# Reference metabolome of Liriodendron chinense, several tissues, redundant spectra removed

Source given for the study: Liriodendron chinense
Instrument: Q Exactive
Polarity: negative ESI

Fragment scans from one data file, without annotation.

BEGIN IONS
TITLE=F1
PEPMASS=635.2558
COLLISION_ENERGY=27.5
503.214 100
297.119 71
635.256 69
59.013 60
179.107 53
71.013 51
89.023 44
101.023 32
135.065 32
161.096 22
END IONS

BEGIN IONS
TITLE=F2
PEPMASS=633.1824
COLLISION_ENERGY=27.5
191.055 100
337.093 20
327.087 11
119.049 11
163.039 10
149.045 9
93.033 6
85.028 6
173.044 4
633.184 3
END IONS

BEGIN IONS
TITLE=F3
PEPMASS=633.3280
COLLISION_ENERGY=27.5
59.013 100
513.286 18
137.023 16
531.297 9
573.307 8
61.987 6
83.049 6
57.033 5
73.028 5
448.210 5
END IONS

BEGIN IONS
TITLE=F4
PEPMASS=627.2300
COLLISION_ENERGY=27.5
59.013 100
89.023 99
71.013 68
179.055 35
101.023 34
119.034 32
113.023 27
85.028 15
191.056 11
161.045 10
END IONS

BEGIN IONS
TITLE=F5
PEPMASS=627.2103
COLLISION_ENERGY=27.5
627.209 100
551.194 45
495.168 18
552.196 12
595.183 10
481.150 9
452.148 4
496.172 4
536.172 4
540.161 4
END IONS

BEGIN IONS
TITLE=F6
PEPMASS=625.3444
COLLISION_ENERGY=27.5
493.302 100
625.344 30
331.249 30
257.082 29
59.013 15
494.305 15
71.013 11
121.028 9
101.023 9
313.238 8
END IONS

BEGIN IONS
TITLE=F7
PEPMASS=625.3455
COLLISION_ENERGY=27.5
161.023 100
162.027 42
133.029 36
521.333 31
59.013 28
163.029 19
113.023 19
71.013 18
135.044 15
85.028 13
END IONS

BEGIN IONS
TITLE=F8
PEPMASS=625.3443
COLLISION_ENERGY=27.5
493.302 100
59.013 57
625.345 43
331.249 41
411.166 22
71.013 20
89.023 16
313.238 15
494.305 15
101.023 15
END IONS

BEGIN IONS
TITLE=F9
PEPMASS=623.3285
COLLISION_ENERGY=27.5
519.317 100
59.013 74
161.024 49
71.013 30
113.023 22
537.328 22
133.028 19
85.028 18
101.023 17
520.321 16
END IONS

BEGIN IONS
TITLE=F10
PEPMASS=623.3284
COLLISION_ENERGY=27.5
173.045 100
329.066 90
623.328 70
314.043 57
299.020 46
449.275 43
93.033 41
271.025 28
161.023 26
59.013 25
END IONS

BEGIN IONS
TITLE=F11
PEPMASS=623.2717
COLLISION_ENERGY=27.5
160.016 100
175.039 81
491.286 75
193.050 51
134.036 49
235.061 47
59.012 39
161.024 35
449.275 29
71.012 24
END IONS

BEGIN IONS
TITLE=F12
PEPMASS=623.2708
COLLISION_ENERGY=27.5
623.273 100
160.016 70
175.039 67
193.050 38
134.036 36
235.061 35
161.024 33
132.021 15
59.013 15
191.071 15
END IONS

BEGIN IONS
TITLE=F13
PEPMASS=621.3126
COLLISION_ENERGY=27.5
489.270 100
59.013 38
621.313 33
201.113 30
71.013 20
89.023 17
101.023 13
490.274 13
113.023 6
85.028 5
END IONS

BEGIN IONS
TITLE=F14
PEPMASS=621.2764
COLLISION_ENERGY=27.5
59.013 100
71.013 45
89.023 35
113.023 31
517.264 30
101.023 29
535.276 26
73.028 18
119.034 15
191.055 11
END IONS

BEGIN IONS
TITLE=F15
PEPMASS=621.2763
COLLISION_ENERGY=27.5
59.012 100
71.013 50
89.023 48
357.098 45
517.265 30
113.023 30
101.023 24
161.024 24
535.276 23
119.034 17
END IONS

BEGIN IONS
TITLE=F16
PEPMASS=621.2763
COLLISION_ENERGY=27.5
59.013 100
517.265 74
71.013 46
101.023 37
535.276 34
96.959 28
161.023 26
85.028 22
113.023 21
73.028 20
END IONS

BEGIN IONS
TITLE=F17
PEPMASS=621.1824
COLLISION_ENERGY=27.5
119.049 100
149.045 38
325.093 33
163.039 32
89.023 10
71.013 8
621.189 8
295.084 6
193.050 6
59.013 5
END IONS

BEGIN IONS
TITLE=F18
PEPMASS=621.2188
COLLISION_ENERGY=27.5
417.155 100
181.050 81
166.026 60
151.003 20
387.108 15
418.159 13
137.023 10
59.012 9
161.024 7
402.131 7
END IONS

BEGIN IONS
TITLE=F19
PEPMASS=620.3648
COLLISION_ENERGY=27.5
620.365 100
59.012 27
71.013 16
89.023 13
61.987 10
101.023 10
241.217 6
83.049 5
119.034 5
113.023 5
END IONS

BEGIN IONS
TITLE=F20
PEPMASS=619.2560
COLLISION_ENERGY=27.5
459.182 100
533.219 81
619.256 65
518.196 47
460.186 19
534.222 17
473.199 13
416.164 12
532.211 7
78.958 7
END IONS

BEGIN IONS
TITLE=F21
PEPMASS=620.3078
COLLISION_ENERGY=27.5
61.987 100
59.013 14
161.023 3
135.044 2
179.035 2
60.016 2
133.029 1
191.056 1
83.049 1
END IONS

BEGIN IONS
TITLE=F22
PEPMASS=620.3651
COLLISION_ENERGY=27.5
620.365 100
59.013 26
71.013 15
61.987 14
89.023 14
101.023 10
241.217 6
161.023 5
113.023 5
171.102 5
END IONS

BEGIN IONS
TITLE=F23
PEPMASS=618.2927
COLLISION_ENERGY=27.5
61.987 100
59.013 8
78.958 4
171.102 3
152.995 3
191.056 2
209.118 1
307.095 1
END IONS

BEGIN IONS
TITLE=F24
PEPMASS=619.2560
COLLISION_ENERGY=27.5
459.183 100
533.219 93
619.258 81
518.196 51
78.958 32
255.233 30
152.995 22
534.222 19
460.185 19
473.199 15
END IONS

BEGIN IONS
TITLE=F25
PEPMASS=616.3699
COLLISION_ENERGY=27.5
61.987 100
255.233 18
78.958 11
152.995 10
553.375 8
391.224 6
225.113 3
409.235 3
361.104 2
207.102 2
END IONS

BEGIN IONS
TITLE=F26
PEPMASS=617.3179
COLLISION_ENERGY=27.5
171.102 100
209.118 88
227.128 11
253.093 8
210.121 6
59.012 5
172.105 5
83.049 4
163.112 4
101.023 3
END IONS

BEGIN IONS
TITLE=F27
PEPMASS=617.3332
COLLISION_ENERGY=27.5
59.013 100
432.215 3
171.102 2
209.118 2
83.049 1
137.023 1
179.035 1
515.305 1
60.016 1
END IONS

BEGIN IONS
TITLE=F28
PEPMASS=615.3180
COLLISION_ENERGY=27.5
59.013 100
171.102 13
495.275 11
227.108 7
207.102 7
183.117 6
161.023 5
225.114 4
496.281 3
133.029 2
END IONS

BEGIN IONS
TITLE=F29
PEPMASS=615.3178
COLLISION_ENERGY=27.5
59.013 100
171.102 3
249.078 2
207.103 2
61.987 1
60.016 1
227.108 1
78.958 1
225.114 1
END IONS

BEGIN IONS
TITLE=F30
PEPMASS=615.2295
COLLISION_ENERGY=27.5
174.016 100
156.005 50
113.995 44
59.013 31
71.013 19
115.003 18
101.023 16
73.028 15
111.008 12
191.055 11
END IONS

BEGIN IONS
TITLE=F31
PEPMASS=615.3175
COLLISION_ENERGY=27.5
59.012 100
171.102 5
161.023 5
207.102 3
225.113 2
133.028 2
179.034 1
249.077 1
71.013 1
135.044 1
END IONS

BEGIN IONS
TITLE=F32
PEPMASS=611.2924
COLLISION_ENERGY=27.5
161.045 100
101.023 83
611.292 83
59.013 77
71.013 75
89.023 53
179.055 41
73.028 36
113.023 30
97.028 24
END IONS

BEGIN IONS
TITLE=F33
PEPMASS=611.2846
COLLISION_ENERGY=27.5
611.284 100
152.995 61
295.228 57
78.958 55
241.012 25
195.139 17
277.217 13
315.049 9
96.969 9
61.987 9
END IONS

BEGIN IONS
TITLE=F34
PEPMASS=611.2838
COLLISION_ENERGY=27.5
611.283 100
152.995 67
295.228 54
78.958 53
241.011 23
195.138 17
277.217 15
315.049 10
96.968 10
223.001 7
END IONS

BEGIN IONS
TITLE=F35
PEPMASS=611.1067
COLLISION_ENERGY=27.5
299.020 100
271.025 49
59.013 14
191.056 12
300.024 11
61.987 10
133.029 8
199.040 7
71.013 6
88.987 6
END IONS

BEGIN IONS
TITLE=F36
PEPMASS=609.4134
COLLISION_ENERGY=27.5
293.212 100
278.114 59
95.049 28
315.194 25
223.133 19
246.123 11
195.139 10
294.215 8
300.028 5
279.116 5
END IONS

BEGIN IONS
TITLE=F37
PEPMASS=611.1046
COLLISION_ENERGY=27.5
299.020 100
271.025 49
306.077 9
300.024 9
133.028 8
199.039 7
61.987 6
59.012 6
143.045 5
243.029 5
END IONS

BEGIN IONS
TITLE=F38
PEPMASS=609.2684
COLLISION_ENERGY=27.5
609.267 100
152.995 64
78.958 57
293.212 35
241.012 23
96.969 11
315.049 10
223.001 8
195.138 8
223.134 5
END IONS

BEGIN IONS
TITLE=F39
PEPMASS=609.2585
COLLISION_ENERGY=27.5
609.258 100
80.964 71
225.007 19
94.980 17
164.985 11
79.956 11
71.012 8
152.985 7
148.990 7
122.975 6
END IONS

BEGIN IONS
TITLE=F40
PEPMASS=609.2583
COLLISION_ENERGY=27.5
609.258 100
80.964 66
225.007 18
94.980 14
79.956 11
164.986 11
59.012 8
71.013 8
152.985 7
122.975 6
END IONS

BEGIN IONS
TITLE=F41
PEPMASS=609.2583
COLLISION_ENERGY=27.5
523.186 100
80.964 75
609.261 67
225.007 32
79.956 23
94.980 18
152.996 17
78.958 15
293.212 15
164.986 14
END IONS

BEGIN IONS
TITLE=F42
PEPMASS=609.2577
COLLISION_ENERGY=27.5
523.185 100
80.964 89
609.260 87
79.956 34
225.007 33
152.995 21
94.980 20
78.958 18
293.212 16
164.985 15
END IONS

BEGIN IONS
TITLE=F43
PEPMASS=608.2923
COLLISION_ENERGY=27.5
61.987 100
80.964 8
59.013 3
71.013 3
94.980 2
225.006 2
164.986 2
271.023 2
78.958 2
191.055 2
END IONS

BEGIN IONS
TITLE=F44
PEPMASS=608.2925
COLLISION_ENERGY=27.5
61.987 100
161.024 1
59.012 1
END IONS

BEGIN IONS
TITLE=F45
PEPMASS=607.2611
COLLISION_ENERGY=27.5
59.012 100
57.033 91
99.044 87
125.023 49
61.987 24
101.023 13
87.044 7
81.033 4
152.995 4
71.013 4
END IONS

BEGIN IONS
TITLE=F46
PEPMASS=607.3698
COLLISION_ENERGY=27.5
59.012 100
487.327 54
505.337 19
61.987 14
71.013 11
488.335 7
101.023 7
85.028 7
113.023 5
161.024 4
END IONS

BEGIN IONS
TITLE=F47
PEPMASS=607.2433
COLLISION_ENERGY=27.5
607.243 100
80.964 73
94.980 18
225.007 17
79.956 15
164.985 10
71.012 9
78.985 7
152.985 7
148.990 7
END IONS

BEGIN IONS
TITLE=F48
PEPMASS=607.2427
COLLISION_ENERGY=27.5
607.243 100
80.964 72
61.987 27
225.007 19
79.956 18
94.980 18
71.012 11
59.013 9
164.986 9
78.985 7
END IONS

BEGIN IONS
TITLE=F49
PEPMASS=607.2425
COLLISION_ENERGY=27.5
607.243 100
80.964 71
79.956 25
225.007 20
94.980 17
61.987 17
509.170 12
164.985 12
71.012 9
59.012 8
END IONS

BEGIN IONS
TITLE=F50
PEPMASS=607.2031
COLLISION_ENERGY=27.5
257.082 100
59.013 27
121.028 25
123.044 22
108.021 18
225.055 15
258.085 9
565.192 8
503.322 7
151.039 6
END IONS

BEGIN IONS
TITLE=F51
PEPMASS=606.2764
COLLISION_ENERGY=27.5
61.987 100
END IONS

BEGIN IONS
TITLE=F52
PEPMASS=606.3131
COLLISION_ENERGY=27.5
61.987 100
78.958 1
59.012 1
END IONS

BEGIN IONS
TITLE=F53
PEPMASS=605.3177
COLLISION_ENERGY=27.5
357.264 100
96.959 16
227.165 11
358.268 11
327.253 11
59.012 8
339.253 5
96.968 4
71.013 4
93.070 3
END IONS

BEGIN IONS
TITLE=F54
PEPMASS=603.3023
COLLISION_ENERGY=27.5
89.023 100
88.987 32
78.958 10
88.003 10
171.102 8
152.995 7
59.013 6
60.992 5
87.008 5
295.227 4
END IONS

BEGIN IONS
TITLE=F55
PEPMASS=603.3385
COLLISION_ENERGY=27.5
209.118 100
59.013 65
289.181 31
307.191 26
61.987 13
253.092 12
227.129 10
171.102 9
101.023 7
71.012 6
END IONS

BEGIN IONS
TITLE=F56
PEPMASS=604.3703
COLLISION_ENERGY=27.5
604.370 100
59.013 26
71.013 15
89.023 12
225.222 9
101.023 9
113.023 5
119.034 5
83.049 4
85.028 3
END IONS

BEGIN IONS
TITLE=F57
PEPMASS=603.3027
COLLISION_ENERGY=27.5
471.260 100
59.013 58
71.013 33
603.305 29
89.023 26
101.023 18
472.263 14
113.023 12
291.197 11
85.028 9
END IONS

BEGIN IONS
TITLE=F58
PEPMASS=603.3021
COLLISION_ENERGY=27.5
59.012 100
307.191 94
209.117 57
61.987 39
253.093 33
71.013 31
289.181 22
326.154 22
89.023 21
101.023 16
END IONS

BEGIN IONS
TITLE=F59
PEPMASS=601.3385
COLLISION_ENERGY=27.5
59.013 100
61.987 3
171.102 1
60.016 1
211.134 1
END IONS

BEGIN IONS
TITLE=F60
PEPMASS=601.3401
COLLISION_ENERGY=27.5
59.013 100
211.133 8
171.102 6
61.987 3
265.107 3
83.049 2
407.138 2
135.044 1
71.013 1
123.044 1
END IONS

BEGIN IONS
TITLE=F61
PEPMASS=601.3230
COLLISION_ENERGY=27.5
277.217 100
89.023 60
59.012 58
71.013 56
341.109 42
113.023 30
101.023 28
61.987 23
179.055 22
119.034 21
END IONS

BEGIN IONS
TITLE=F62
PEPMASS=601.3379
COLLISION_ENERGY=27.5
59.013 100
61.987 2
60.016 1
END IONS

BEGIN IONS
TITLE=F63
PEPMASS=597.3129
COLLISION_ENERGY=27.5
465.270 100
597.313 28
303.218 24
466.273 12
59.013 11
447.260 11
71.012 10
101.023 7
285.207 7
73.028 6
END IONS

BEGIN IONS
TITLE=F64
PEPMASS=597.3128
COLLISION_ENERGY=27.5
449.275 100
597.313 65
287.223 32
71.013 15
59.013 13
55.018 11
450.279 11
75.007 10
101.023 9
85.028 7
END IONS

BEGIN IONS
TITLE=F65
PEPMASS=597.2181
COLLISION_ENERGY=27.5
88.987 100
61.987 29
173.045 18
60.992 17
275.093 12
59.012 12
178.026 12
167.034 12
93.033 11
133.029 10
END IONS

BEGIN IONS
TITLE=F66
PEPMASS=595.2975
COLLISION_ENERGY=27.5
595.297 100
101.023 78
71.013 76
161.045 71
59.013 71
191.055 53
89.023 52
179.055 39
73.028 32
113.023 28
END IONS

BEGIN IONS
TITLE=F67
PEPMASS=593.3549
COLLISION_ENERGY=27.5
59.013 100
61.987 70
489.343 39
173.045 20
507.355 20
71.013 19
191.056 17
101.023 13
89.023 12
93.033 11
END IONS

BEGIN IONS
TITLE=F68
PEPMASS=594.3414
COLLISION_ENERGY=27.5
295.228 100
520.304 69
80.964 27
59.012 25
195.138 24
277.218 19
79.956 15
61.987 10
78.958 10
521.307 9
END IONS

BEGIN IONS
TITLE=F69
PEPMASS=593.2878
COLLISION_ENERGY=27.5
80.964 100
59.013 32
61.987 27
225.007 24
121.028 20
79.956 18
94.980 17
164.985 15
191.055 14
284.032 13
END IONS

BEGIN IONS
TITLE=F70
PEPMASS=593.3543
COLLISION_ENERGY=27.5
59.013 100
489.343 51
507.353 21
71.013 14
85.028 11
101.023 9
490.343 8
284.033 6
113.023 6
191.055 5
END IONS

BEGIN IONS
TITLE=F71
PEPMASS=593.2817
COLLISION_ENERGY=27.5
149.045 100
59.013 42
89.023 27
71.013 9
73.028 7
131.034 7
101.023 4
375.239 4
191.055 4
85.028 3
END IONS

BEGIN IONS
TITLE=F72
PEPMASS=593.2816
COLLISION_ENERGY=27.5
149.045 100
59.013 41
89.023 24
71.012 9
131.034 8
73.028 6
191.055 5
375.238 4
101.023 4
85.028 3
END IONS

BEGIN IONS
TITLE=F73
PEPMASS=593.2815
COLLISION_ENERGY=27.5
149.045 100
59.012 40
89.023 26
71.013 8
131.034 8
73.028 7
375.239 5
101.023 4
593.283 3
87.007 3
END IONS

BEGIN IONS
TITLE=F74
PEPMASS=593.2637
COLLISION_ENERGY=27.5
593.263 100
80.964 60
79.956 35
225.007 20
94.980 14
164.985 9
152.985 7
71.013 7
122.975 5
148.991 5
END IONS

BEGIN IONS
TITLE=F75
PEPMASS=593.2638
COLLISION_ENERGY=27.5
593.263 100
80.964 54
79.956 33
225.007 19
94.980 12
164.985 10
71.013 6
152.985 6
122.975 5
148.990 5
END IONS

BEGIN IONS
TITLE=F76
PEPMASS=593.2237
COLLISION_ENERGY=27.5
59.013 100
71.013 100
73.028 45
549.234 39
101.023 38
284.033 37
521.237 34
191.055 32
255.030 24
89.023 23
END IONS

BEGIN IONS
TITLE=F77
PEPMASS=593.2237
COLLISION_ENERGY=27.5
59.013 100
299.056 46
283.025 27
371.150 27
255.030 24
149.045 22
284.032 18
356.126 18
298.048 16
227.035 11
END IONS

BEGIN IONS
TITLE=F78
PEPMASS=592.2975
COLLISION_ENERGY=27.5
61.987 100
80.964 2
209.118 1
59.013 1
END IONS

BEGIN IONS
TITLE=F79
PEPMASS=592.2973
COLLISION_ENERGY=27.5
61.987 100
69.190 2
80.964 1
END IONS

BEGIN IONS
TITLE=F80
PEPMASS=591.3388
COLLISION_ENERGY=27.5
59.013 100
487.328 36
61.987 19
505.337 17
71.013 17
101.023 13
113.024 10
85.028 9
191.055 9
161.024 8
END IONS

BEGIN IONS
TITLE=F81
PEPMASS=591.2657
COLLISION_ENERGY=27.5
149.045 100
59.013 32
89.023 29
387.145 21
71.013 14
73.028 14
101.023 11
151.039 10
181.050 10
166.026 9
END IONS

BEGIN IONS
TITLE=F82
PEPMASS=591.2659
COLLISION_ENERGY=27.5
149.045 100
59.013 38
89.023 27
373.223 9
71.013 9
73.028 7
131.034 6
101.023 5
415.237 4
591.271 4
END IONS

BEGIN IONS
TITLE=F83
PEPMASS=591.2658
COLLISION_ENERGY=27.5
149.045 100
59.013 45
89.023 31
71.013 11
131.034 9
73.028 8
101.023 6
373.222 5
85.028 4
61.987 4
END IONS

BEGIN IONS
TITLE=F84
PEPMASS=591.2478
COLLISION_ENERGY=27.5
61.987 100
591.248 92
80.964 66
225.007 17
94.980 14
164.985 11
79.956 11
71.012 8
152.985 7
148.991 6
END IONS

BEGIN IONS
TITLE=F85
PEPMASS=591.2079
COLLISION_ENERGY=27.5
149.045 100
387.145 62
59.012 37
151.039 35
89.023 27
181.050 24
136.016 23
166.026 18
71.012 14
73.028 12
END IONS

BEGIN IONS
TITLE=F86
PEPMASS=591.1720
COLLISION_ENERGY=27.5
149.045 100
327.087 36
119.049 29
163.039 25
89.023 24
131.034 7
71.013 5
283.097 5
93.033 4
73.028 3
END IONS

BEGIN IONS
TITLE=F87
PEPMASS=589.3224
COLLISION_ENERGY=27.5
75.007 100
72.992 2
76.011 1
END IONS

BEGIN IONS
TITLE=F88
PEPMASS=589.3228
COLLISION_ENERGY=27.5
59.013 100
485.312 25
61.987 23
71.013 20
503.322 17
457.260 13
85.028 12
101.023 10
191.055 10
161.023 9
END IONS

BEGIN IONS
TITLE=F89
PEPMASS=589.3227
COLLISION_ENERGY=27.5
293.212 100
61.987 47
59.013 30
253.093 17
113.096 12
294.216 8
71.012 6
171.102 6
101.023 5
57.033 4
END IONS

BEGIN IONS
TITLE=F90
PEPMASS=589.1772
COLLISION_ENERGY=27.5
179.071 100
164.047 97
59.012 28
383.134 15
341.123 11
165.050 7
161.024 7
61.987 7
71.013 6
87.008 6
END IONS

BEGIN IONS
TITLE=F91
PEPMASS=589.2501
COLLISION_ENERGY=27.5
149.045 100
59.013 44
89.023 28
71.013 11
131.034 9
73.028 7
61.987 5
101.023 5
371.208 5
85.028 4
END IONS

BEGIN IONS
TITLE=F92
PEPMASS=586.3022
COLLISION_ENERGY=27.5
61.987 100
59.012 57
61.017 7
60.016 7
255.232 6
71.013 4
89.023 3
543.224 3
457.186 2
78.958 2
END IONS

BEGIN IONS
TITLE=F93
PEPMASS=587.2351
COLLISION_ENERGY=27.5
59.013 100
101.023 9
73.028 8
71.013 7
113.023 3
161.045 3
83.013 2
89.023 2
61.987 2
149.045 1
END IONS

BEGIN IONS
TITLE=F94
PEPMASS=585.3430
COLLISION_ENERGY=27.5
59.013 100
60.016 1
END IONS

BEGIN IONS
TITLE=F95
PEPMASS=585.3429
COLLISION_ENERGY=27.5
59.012 100
88.987 4
89.023 1
END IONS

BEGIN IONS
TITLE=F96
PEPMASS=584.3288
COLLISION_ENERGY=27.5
61.987 100
191.055 3
59.013 3
195.066 2
165.055 2
150.032 2
179.034 2
165.018 2
71.013 2
135.044 1
END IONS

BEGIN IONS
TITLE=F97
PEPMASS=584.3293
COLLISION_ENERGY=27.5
61.987 100
59.013 2
191.055 2
71.013 1
END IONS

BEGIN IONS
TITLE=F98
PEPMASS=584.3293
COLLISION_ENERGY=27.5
61.987 100
59.013 2
191.055 2
71.013 1
END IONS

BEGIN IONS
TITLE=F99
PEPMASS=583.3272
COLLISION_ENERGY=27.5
59.012 100
69.317 2
60.016 1
END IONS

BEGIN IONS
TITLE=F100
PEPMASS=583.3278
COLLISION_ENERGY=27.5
59.012 100
60.016 1
END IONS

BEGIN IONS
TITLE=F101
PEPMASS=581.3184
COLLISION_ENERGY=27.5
449.276 100
287.223 27
581.318 26
450.279 14
59.013 12
191.056 11
71.013 11
173.045 8
85.028 6
93.033 6
END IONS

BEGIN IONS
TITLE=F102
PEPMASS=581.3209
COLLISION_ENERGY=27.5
61.987 100
279.233 2
280.236 1
177.128 1
281.239 1
END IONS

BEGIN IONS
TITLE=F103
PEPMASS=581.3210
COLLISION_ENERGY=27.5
61.987 100
279.232 2
280.236 1
78.958 1
59.012 1
507.320 1
END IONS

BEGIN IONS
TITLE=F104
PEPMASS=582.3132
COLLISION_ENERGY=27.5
61.987 100
191.055 5
59.012 3
93.033 2
173.045 2
173.081 2
523.348 2
71.012 2
85.028 1
111.080 1
END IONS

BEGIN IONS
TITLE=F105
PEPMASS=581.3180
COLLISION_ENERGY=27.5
449.275 100
287.223 31
581.317 27
191.055 14
450.279 14
71.013 12
59.013 12
173.045 10
93.033 7
563.213 7
END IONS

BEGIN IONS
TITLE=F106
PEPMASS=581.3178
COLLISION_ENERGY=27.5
449.276 100
191.055 30
287.223 29
173.045 23
59.013 22
581.318 19
93.033 17
71.013 15
450.279 14
563.213 13
END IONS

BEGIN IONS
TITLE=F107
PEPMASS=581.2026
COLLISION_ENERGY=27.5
179.034 100
286.085 92
271.061 87
230.094 80
229.086 78
191.055 77
59.013 66
581.206 59
178.026 57
194.058 54
END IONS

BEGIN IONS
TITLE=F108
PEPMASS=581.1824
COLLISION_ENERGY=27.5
78.958 100
581.182 69
196.894 56
115.920 37
179.891 37
236.926 34
180.899 30
116.927 28
152.995 27
171.005 12
END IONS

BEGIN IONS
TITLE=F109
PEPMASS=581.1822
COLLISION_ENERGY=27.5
78.958 100
581.182 53
196.894 48
179.891 34
115.920 28
116.927 26
180.899 24
236.926 20
152.995 20
80.964 11
END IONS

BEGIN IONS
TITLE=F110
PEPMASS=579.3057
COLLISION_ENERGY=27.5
61.987 100
277.217 2
278.220 2
END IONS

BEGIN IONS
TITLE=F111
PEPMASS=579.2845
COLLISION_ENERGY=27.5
579.285 100
80.964 71
281.249 56
61.987 24
225.007 18
506.325 17
94.980 16
164.985 11
79.956 10
59.013 9
END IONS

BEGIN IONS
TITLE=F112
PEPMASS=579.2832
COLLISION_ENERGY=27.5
579.285 100
80.964 69
96.959 23
145.029 19
61.987 19
94.980 15
225.007 14
281.248 14
164.985 12
79.956 11
END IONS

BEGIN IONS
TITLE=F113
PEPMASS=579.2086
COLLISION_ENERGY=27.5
59.013 100
519.321 49
357.134 39
71.013 37
151.039 30
191.056 24
101.023 24
89.023 20
136.015 19
85.028 17
END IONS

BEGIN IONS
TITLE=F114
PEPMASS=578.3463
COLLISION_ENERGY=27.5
279.233 100
504.310 25
59.013 17
80.964 12
280.236 10
78.958 6
505.313 5
242.079 3
225.007 2
94.980 2
END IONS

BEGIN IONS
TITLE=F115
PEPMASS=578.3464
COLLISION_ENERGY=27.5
279.233 100
504.310 64
59.013 26
78.958 24
280.236 12
505.313 11
224.069 9
80.964 7
168.042 4
152.995 4
END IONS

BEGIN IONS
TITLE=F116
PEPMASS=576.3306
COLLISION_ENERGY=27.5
277.217 100
502.294 73
80.964 55
59.013 31
78.958 27
225.007 13
94.980 12
224.069 11
503.297 11
278.220 10
END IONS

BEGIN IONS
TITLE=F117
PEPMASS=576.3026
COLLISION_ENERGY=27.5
61.987 100
80.964 3
278.221 1
END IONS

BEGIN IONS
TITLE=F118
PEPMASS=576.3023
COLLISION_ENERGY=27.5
61.987 100
78.958 3
END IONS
